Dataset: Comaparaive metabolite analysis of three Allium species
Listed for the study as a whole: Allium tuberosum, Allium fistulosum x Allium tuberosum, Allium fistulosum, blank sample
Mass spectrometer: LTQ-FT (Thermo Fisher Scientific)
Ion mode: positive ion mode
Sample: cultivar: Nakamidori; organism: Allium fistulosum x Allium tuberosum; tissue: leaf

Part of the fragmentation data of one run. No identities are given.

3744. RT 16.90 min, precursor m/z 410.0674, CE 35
++++ (>60%): 247.9962. ++ (5-25%): 230.9514	392.0363.

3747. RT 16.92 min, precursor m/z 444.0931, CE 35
++++ (>60%): 348.0694	380.0706. ++ (5-25%): 219.0721	251.1162	314.9109.

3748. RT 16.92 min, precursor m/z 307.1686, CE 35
++++ (>60%): 243.1186. +++ (25-60%): 215.1078. ++ (5-25%): 262.1980	265.9357.

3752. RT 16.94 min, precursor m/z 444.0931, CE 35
++++ (>60%): 348.1012	380.0661. ++ (5-25%): 219.1567	251.1461	314.9938.

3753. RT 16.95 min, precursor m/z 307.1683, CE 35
++++ (>60%): 243.1741. +++ (25-60%): 215.1346. ++ (5-25%): 262.2472	265.9232.

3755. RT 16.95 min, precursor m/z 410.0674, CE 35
++++ (>60%): 247.9972. ++ (5-25%): 230.9146	392.0442.

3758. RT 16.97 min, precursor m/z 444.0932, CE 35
++++ (>60%): 348.1179	380.0799. ++ (5-25%): 219.0786	251.0695	314.9974.

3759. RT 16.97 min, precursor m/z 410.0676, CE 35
++++ (>60%): 248.0630. ++ (5-25%): 231.0222	392.0181.

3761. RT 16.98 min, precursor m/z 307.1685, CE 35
++++ (>60%): 243.1560. +++ (25-60%): 215.1181. ++ (5-25%): 262.2041	265.9501.

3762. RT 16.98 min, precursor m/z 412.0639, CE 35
++++ (>60%): 250.1023. +++ (25-60%): 393.9967. ++ (5-25%): 232.9629	249.2464	283.1194	292.1048	344.0441	376.1252	396.2156. + (<5%): 402.4924.

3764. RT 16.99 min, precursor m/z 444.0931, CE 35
++++ (>60%): 348.1265	380.0397. ++ (5-25%): 219.1320	251.1239	314.9435.

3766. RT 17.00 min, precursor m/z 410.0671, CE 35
++++ (>60%): 247.9759. ++ (5-25%): 230.9161	392.0889. + (<5%): 289.9504	374.1218.

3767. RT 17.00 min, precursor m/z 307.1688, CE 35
++++ (>60%): 243.1865. +++ (25-60%): 215.1039. ++ (5-25%): 262.1509	265.9932.

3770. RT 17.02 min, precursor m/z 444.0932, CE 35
++++ (>60%): 348.1135	380.0654. ++ (5-25%): 219.0775	251.0797	314.9360.

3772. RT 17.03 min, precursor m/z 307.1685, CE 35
++++ (>60%): 243.1705. +++ (25-60%): 215.1122	265.9756. ++ (5-25%): 262.1222.

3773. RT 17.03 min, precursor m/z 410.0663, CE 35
++++ (>60%): 247.9536. +++ (25-60%): 392.1119. ++ (5-25%): 159.1991	230.9191	273.2134	274.2135	275.0956	290.2797	323.3011	341.8810	364.1512	366.1643	374.0114	391.1339	394.9690. + (<5%): 187.2222	288.0208	351.1805	402.3290.

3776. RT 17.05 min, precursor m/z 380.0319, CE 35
++++ (>60%): 311.9990. ++ (5-25%): 311.1714. + (<5%): 348.1254.

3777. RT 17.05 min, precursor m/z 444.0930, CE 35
++++ (>60%): 348.1003	380.0262. ++ (5-25%): 219.0920	250.9878	314.8655.

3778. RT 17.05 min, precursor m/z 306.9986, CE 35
++++ (>60%): 243.1492	265.9433. +++ (25-60%): 215.2508. ++ (5-25%): 262.1035.

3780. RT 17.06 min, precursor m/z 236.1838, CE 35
++++ (>60%): 86.0908. +++ (25-60%): 166.1007. ++ (5-25%): 151.1301.

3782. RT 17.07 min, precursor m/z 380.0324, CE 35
++++ (>60%): 311.9270. ++ (5-25%): 348.0576.

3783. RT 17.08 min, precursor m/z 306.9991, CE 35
++++ (>60%): 243.1964	265.8935. +++ (25-60%): 215.1311. ++ (5-25%): 262.1454. + (<5%): 289.1030.

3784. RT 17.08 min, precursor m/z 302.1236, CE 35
++++ (>60%): 140.0764. +++ (25-60%): 182.0459	260.8413. ++ (5-25%): 206.1131	248.1686	266.1081	278.7047	284.0213.

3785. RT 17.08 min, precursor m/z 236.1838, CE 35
++++ (>60%): 87.1121	166.0877. ++ (5-25%): 151.1972	221.1410.

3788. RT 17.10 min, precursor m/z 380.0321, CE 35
++++ (>60%): 311.9645. ++ (5-25%): 311.2500	348.1335.

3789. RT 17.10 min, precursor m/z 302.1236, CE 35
++++ (>60%): 140.0885. +++ (25-60%): 182.0766	260.7660. ++ (5-25%): 112.0885	206.0870	248.1814	265.9978	278.7680	284.0557.

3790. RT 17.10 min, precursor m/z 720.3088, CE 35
++++ (>60%): 331.0352	457.0449	505.2361. +++ (25-60%): 291.1518	309.2204	313.1876	342.9079	472.6616	487.1944	492.4328	522.2011	522.9495	693.5373	702.1565. ++ (5-25%): 249.2173	271.2351	287.1426	392.1689	403.1780	439.2477	468.7939	484.8264	521.2010	597.5727	604.5257	614.0901	667.4045	708.1937.

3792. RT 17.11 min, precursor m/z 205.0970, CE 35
++++ (>60%): 188.0824.

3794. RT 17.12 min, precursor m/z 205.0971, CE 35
++++ (>60%): 188.0745.

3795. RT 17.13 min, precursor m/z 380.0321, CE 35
++++ (>60%): 311.9373. ++ (5-25%): 348.1768.
